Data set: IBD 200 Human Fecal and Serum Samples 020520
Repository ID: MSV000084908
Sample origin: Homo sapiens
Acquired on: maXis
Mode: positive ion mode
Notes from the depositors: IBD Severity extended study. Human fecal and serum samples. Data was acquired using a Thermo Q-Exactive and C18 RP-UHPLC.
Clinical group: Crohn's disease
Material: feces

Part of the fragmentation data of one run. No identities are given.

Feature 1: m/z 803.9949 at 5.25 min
"87.045","15" "89.061","63" "102.068","29" "113.061","11"
"117.091","20" "124.082","42" "133.085","100" "144.077","10"
"146.094","52" "155.100","23" "166.090","16" "168.108","24"
"175.096","10" "177.112","77" "188.104","21" "190.120","13"
"199.127","13" "212.132","11" "219.125","11" "221.139","36"
"243.152","12" "265.164","15"

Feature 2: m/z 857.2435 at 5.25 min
"87.044","17" "89.060","81" "102.068","17" "117.092","17"
"124.081","53" "131.072","20" "133.086","81" "144.078","15"
"146.094","40" "155.099","24" "166.091","10" "168.107","29"
"175.094","10" "177.113","100" "178.115","9" "188.103","12"
"190.122","10" "199.126","27" "212.134","11" "221.139","45"
"243.152","17" "265.165","14"

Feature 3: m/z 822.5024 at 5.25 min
"80.056","17" "87.044","10" "89.060","59" "102.068","26"
"117.091","23" "124.081","64" "131.070","15" "133.086","100"
"144.077","12" "146.093","37" "155.100","22" "168.109","23"
"175.096","10" "177.112","67" "190.122","26" "199.125","27"
"212.137","12" "221.139","47" "232.129","11" "243.152","12"
"265.165","23" "309.186","12"

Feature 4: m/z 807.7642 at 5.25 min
"80.056","8" "87.043","16" "89.060","47" "102.068","32"
"117.091","21" "124.081","41" "131.070","17" "133.086","100"
"134.091","8" "146.093","42" "155.099","10" "166.090","14"
"168.107","23" "175.096","14" "177.113","85" "188.104","13"
"190.119","17" "199.126","14" "210.116","17" "221.139","36"
"243.152","16" "265.163","18"

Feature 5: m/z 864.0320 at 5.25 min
"87.045","14" "89.060","35" "102.068","15" "117.091","12"
"124.081","28" "131.070","10" "133.086","100" "144.076","9"
"146.094","28" "155.101","18" "166.089","12" "168.108","23"
"175.098","12" "177.112","75" "178.115","8" "188.105","16"
"190.120","17" "199.124","20" "212.133","14" "219.123","8"
"221.139","41" "265.163","8"

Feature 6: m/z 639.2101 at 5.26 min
"73.029","22" "80.055","20" "87.045","17" "89.060","69"
"102.068","57" "117.091","6" "124.081","58" "131.070","11"
"133.086","100" "134.089","8" "144.078","19" "146.094","37"
"155.099","19" "166.090","13" "168.107","12" "177.113","57"
"188.103","10" "190.118","9" "199.125","7" "210.117","9"
"221.138","15" "232.129","8"

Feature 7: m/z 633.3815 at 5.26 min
"73.029","13" "80.055","19" "87.045","12" "89.060","64"
"102.068","39" "117.091","7" "124.081","58" "133.086","100"
"134.089","6" "144.077","15" "146.094","33" "155.099","15"
"166.090","16" "168.107","19" "175.096","6" "177.113","48"
"178.116","7" "188.105","8" "199.127","6" "210.117","11"
"221.140","11" "232.130","8"

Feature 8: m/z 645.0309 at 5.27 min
"73.029","12" "80.055","13" "87.044","12" "89.060","59"
"102.068","52" "117.092","9" "124.081","61" "131.070","7"
"133.086","100" "134.089","6" "144.077","13" "146.094","30"
"155.100","17" "166.090","14" "168.108","14" "175.096","10"
"177.112","55" "188.104","11" "199.126","10" "210.118","7"
"221.139","17" "232.130","7"

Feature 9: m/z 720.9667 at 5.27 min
"73.030","10" "80.055","13" "87.045","18" "89.060","55"
"102.068","36" "117.093","9" "124.081","53" "131.071","8"
"133.086","100" "134.089","8" "144.077","10" "146.094","32"
"155.100","20" "166.090","10" "168.107","18" "175.097","8"
"177.112","61" "188.102","10" "190.120","10" "199.125","12"
"221.138","20" "265.164","11"

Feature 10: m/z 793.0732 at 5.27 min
"80.055","13" "87.045","21" "89.060","58" "102.069","33"
"117.092","20" "124.081","53" "133.087","100" "144.077","12"
"146.095","38" "155.099","18" "166.090","18" "168.107","24"
"175.097","9" "177.113","81" "188.104","14" "190.122","12"
"199.126","19" "210.116","13" "212.133","11" "221.138","38"
"232.130","15" "265.165","11"

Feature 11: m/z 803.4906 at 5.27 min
"80.055","10" "87.045","17" "89.060","42" "102.068","29"
"117.090","10" "124.080","31" "133.086","100" "144.076","10"
"146.094","28" "155.100","14" "166.090","16" "168.108","26"
"175.095","10" "177.113","60" "188.104","10" "190.121","12"
"199.126","21" "212.133","8" "221.139","31" "243.151","13"
"265.164","11" "309.193","8"

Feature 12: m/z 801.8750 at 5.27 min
"73.029","12" "87.045","13" "89.060","42" "102.068","30"
"117.092","26" "124.081","46" "131.071","12" "133.086","100"
"144.078","13" "146.094","33" "155.099","21" "166.091","16"
"168.107","25" "177.113","63" "188.105","12" "190.121","15"
"199.127","16" "212.133","15" "221.139","40" "232.128","13"
"243.151","15" "265.165","17"

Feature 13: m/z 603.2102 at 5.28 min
"73.029","14" "80.055","20" "87.044","15" "89.061","51"
"102.068","48" "117.092","8" "124.081","54" "131.070","5"
"133.086","100" "134.091","4" "144.077","16" "146.094","28"
"155.099","15" "166.091","17" "168.107","9" "175.095","5"
"177.112","55" "188.103","14" "199.126","8" "210.117","7"
"221.139","10" "232.129","7"

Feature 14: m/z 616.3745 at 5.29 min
"73.029","18" "80.055","17" "87.045","17" "89.060","77"
"90.064","5" "102.068","45" "111.073","4" "117.091","5"
"124.081","45" "131.071","7" "133.086","100" "144.078","18"
"146.094","24" "155.099","12" "166.091","18" "168.108","12"
"177.113","44" "188.104","12" "190.120","5" "199.124","6"
"210.118","7" "221.138","13"

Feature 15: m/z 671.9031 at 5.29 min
"73.029","14" "80.055","14" "87.045","12" "89.060","55"
"102.068","38" "124.081","51" "131.070","7" "133.086","100"
"134.091","7" "144.077","11" "146.094","36" "155.099","15"
"166.091","14" "168.108","13" "177.113","51" "188.103","9"
"190.120","8" "199.127","9" "210.117","8" "221.138","17"
"232.129","6" "265.164","8"

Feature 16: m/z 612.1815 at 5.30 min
"73.029","19" "80.055","23" "87.045","11" "89.060","74"
"102.068","51" "124.081","50" "131.071","11" "133.086","100"
"134.090","7" "144.077","12" "146.093","35" "155.099","16"
"166.090","14" "168.107","16" "175.096","5" "177.113","50"
"188.103","10" "190.120","6" "199.127","8" "210.116","7"
"221.139","10" "254.143","5"

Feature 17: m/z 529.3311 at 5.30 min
"73.029","24" "80.054","14" "89.061","62" "102.069","27"
"120.077","8" "124.082","71" "131.069","6" "133.087","100"
"144.074","26" "146.096","9" "155.098","10" "159.099","6"
"166.091","23" "175.092","8" "177.114","27" "188.104","12"
"190.118","7" "199.125","7" "221.141","12" "393.199","8"
"405.201","7" "481.257","6"

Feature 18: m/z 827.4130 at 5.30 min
"80.055","10" "87.044","19" "89.060","45" "102.068","20"
"117.091","13" "124.080","37" "131.071","10" "133.087","100"
"146.094","34" "155.099","17" "159.102","7" "168.108","28"
"175.098","8" "177.113","65" "190.120","14" "193.110","8"
"199.125","25" "210.117","10" "221.137","27" "243.153","10"
"254.144","8" "265.164","18"

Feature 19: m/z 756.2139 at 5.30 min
"73.029","7" "80.055","11" "87.045","12" "89.061","49"
"102.068","41" "117.092","9" "124.081","47" "131.071","8"
"133.086","100" "144.078","12" "146.094","34" "155.099","26"
"166.089","12" "168.107","19" "177.112","73" "188.103","10"
"190.120","10" "199.126","10" "221.137","18" "232.130","7"
"243.150","11" "265.166","14"

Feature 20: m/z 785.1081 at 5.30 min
"87.044","12" "89.061","40" "90.064","8" "102.068","26"
"117.091","16" "124.080","45" "131.070","9" "133.087","100"
"144.078","11" "146.094","37" "155.099","16" "166.090","18"
"168.108","17" "175.097","9" "177.112","63" "188.102","15"
"190.120","12" "199.126","20" "210.116","9" "221.138","20"
"232.129","12" "265.165","10"

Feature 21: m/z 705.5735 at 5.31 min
"73.029","14" "80.055","16" "87.045","17" "89.060","76"
"102.068","36" "117.092","14" "124.081","48" "131.071","6"
"133.086","100" "144.078","11" "146.094","37" "155.100","17"
"166.090","15" "168.108","15" "177.113","59" "188.103","10"
"190.121","6" "199.125","12" "210.116","7" "221.138","19"
"232.128","7" "265.164","6"

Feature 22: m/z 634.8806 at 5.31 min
"73.029","35" "80.055","18" "87.045","21" "89.060","87"
"102.068","66" "111.074","5" "117.092","15" "124.081","47"
"131.071","7" "133.086","100" "144.076","14" "146.094","21"
"155.098","6" "166.090","21" "175.096","6" "177.112","39"
"188.104","10" "190.122","6" "210.117","5" "221.138","10"
"232.129","8" "613.343","8"

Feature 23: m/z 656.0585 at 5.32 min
"73.029","11" "80.055","11" "87.045","15" "89.060","52"
"102.068","40" "117.091","10" "124.081","54" "131.070","9"
"133.086","100" "134.089","9" "144.078","14" "146.094","37"
"155.099","16" "166.090","15" "168.107","14" "177.112","61"
"188.103","12" "190.121","8" "199.126","12" "210.117","8"
"221.138","20" "232.130","10"

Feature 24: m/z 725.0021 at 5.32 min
"73.030","12" "80.055","22" "87.045","13" "89.061","54"
"102.068","40" "117.091","8" "124.081","56" "133.086","100"
"144.077","15" "146.094","28" "155.099","20" "166.092","13"
"168.107","22" "177.113","45" "188.104","9" "190.120","9"
"199.127","10" "221.138","20" "232.130","8" "243.151","6"
"265.167","8" "309.187","6"

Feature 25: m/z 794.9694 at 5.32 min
"87.044","10" "89.060","35" "102.068","24" "117.092","10"
"124.081","54" "131.071","12" "133.086","100" "144.078","11"
"146.094","29" "155.101","16" "166.089","22" "168.108","18"
"175.097","18" "177.113","86" "188.102","9" "199.126","15"
"210.117","11" "212.133","9" "221.139","38" "243.153","10"
"265.163","10" "309.191","9"

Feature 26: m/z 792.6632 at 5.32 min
"80.055","9" "87.044","19" "89.060","55" "102.068","42"
"113.059","11" "117.092","14" "124.081","65" "133.087","100"
"134.090","11" "144.079","19" "146.095","37" "155.099","17"
"166.090","14" "168.108","20" "175.100","8" "177.113","69"
"188.105","13" "190.121","16" "199.126","21" "212.133","8"
"221.139","26" "265.165","16"

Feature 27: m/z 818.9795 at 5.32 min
"73.028","9" "80.054","9" "87.044","13" "89.061","47"
"102.069","27" "117.092","19" "124.081","45" "131.070","8"
"133.086","100" "146.094","50" "155.098","25" "166.092","12"
"168.108","28" "175.095","9" "177.113","57" "178.114","9"
"188.104","13" "190.120","24" "199.126","19" "210.115","8"
"221.140","33" "265.165","11"

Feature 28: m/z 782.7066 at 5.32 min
"80.055","16" "87.045","11" "89.060","61" "102.068","30"
"117.091","14" "124.081","52" "133.087","100" "146.094","52"
"155.101","19" "161.117","11" "166.090","11" "168.106","34"
"175.097","13" "177.112","99" "188.105","22" "190.121","12"
"199.126","30" "221.138","32" "232.131","18" "243.151","11"
"254.144","15" "265.162","14"

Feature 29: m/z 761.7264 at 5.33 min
"73.029","24" "73.065","9" "80.055","15" "87.046","17"
"89.060","59" "102.068","48" "113.061","11" "117.091","16"
"124.082","57" "131.070","6" "133.086","100" "134.092","8"
"144.077","17" "146.095","28" "155.100","10" "166.091","11"
"168.108","9" "177.112","57" "188.102","11" "210.117","6"
"221.140","21" "309.192","7"

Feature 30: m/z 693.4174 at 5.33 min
"73.029","12" "80.055","16" "87.045","16" "89.060","61"
"102.068","33" "117.092","9" "124.081","43" "131.070","7"
"133.086","100" "144.077","13" "146.094","30" "155.099","17"
"166.090","18" "168.107","18" "177.112","53" "188.103","12"
"190.121","8" "199.124","7" "210.115","7" "221.139","16"
"232.129","5" "265.162","5"
